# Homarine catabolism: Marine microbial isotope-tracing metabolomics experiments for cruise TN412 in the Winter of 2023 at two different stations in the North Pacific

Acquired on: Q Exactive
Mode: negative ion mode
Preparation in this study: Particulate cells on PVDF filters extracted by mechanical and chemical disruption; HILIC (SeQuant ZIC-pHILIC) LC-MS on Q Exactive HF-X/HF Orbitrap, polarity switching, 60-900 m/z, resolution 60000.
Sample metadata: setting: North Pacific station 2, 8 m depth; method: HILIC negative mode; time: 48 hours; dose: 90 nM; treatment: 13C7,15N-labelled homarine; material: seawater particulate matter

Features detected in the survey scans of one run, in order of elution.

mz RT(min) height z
387.170 1.42 7.5e4 -
353.010 1.42 4.9e4 -
61.017 1.44 3.4e5 -
289.181 1.44 2.5e5 -
309.171 1.44 2.0e5 -
227.202 1.44 2.0e5 -
251.202 1.44 8.5e4 -
203.093 1.44 6.7e4 -
122.035 1.45 2.9e5 -
291.197 1.45 2.4e5 -
146.071 1.45 1.8e5 -
161.082 1.45 1.5e5 -
237.035 1.45 1.4e5 -
216.089 1.45 9.7e4 -
204.089 1.45 8.5e4 -
115.029 1.45 8.2e4 -
269.212 1.45 7.7e4 -
239.105 1.45 7.5e4 -
61.027 1.45 7.4e4 -
239.129 1.45 7.2e4 -
142.040 1.45 7.1e4 -
79.029 1.45 6.9e4 -
237.089 1.45 6.3e4 -
131.043 1.45 6.0e4 -
166.062 1.45 4.7e4 -
229.084 1.45 4.6e4 -
200.057 1.45 4.4e4 -
199.170 1.47 3.8e5 -
94.040 1.47 1.0e5 -
221.154 1.47 7.1e4 -
267.197 1.47 6.9e4 -
152.046 1.47 6.8e4 -
223.170 1.47 6.7e4 -
199.073 1.47 5.9e4 -
125.071 1.47 5.8e4 -
325.202 1.47 4.5e4 -
214.080 1.48 1.4e5 -
170.996 1.48 4.5e4 -
61.115 1.50 1.8e5 -
294.179 1.50 1.0e5 -
290.184 1.50 5.6e4 -
212.017 1.50 5.6e4 -
283.637 1.50 5.4e4 -
211.278 1.50 4.5e4 -
401.088 1.51 8.0e4 -
329.128 1.51 7.2e4 -
123.970 1.51 6.9e4 -
337.239 1.51 6.4e4 -
292.200 1.51 5.6e4 -
114.935 1.51 5.1e4 -
135.970 1.51 5.0e4 -
185.154 1.53 1.2e5 -
214.081 1.54 1.7e5 -
333.207 1.54 1.4e5 -
305.176 1.54 1.2e5 -
263.166 1.54 8.5e4 -
212.131 1.54 5.9e4 -
124.971 1.54 4.9e4 -
239.140 1.54 4.5e4 -
473.282 1.54 4.5e4 -
162.981 1.56 3.0e5 -
118.991 1.56 1.7e5 -
307.192 1.56 1.1e5 -
323.223 1.56 7.6e4 -
172.142 1.56 7.1e4 -
104.024 1.57 1.2e5 -
113.035 1.57 7.1e4 -
150.030 1.57 6.3e4 -
117.019 1.57 5.0e4 -
137.046 1.57 4.7e4 -
93.045 1.57 4.6e4 -
123.019 1.59 7.1e4 -
155.035 1.59 5.0e4 -
209.094 1.60 3.4e5 -
141.001 1.60 1.1e5 -
309.207 1.60 5.9e4 -
213.149 1.60 4.2e4 -
134.035 1.62 3.6e5 -
119.060 1.62 1.5e5 -
164.082 1.62 1.0e5 -
121.059 1.62 4.6e4 -
87.008 1.62 4.5e4 -
61.017 1.63 4.3e5 -
173.118 1.63 1.6e5 -
194.043 1.63 9.6e4 -
84.008 1.63 7.5e4 -
274.049 1.63 7.4e4 -
377.233 1.63 7.0e4 -
61.027 1.63 6.7e4 -
221.118 1.63 5.5e4 -
112.984 1.63 4.0e4 -
165.091 1.65 2.1e5 -
148.112 1.65 5.6e4 -
212.018 1.66 4.5e4 -
199.134 1.68 7.7e4 -
163.076 1.68 4.5e4 -
61.115 1.69 1.7e5 -
351.218 1.69 7.6e4 -
61.036 1.69 7.5e4 -
348.888 1.69 6.5e4 -
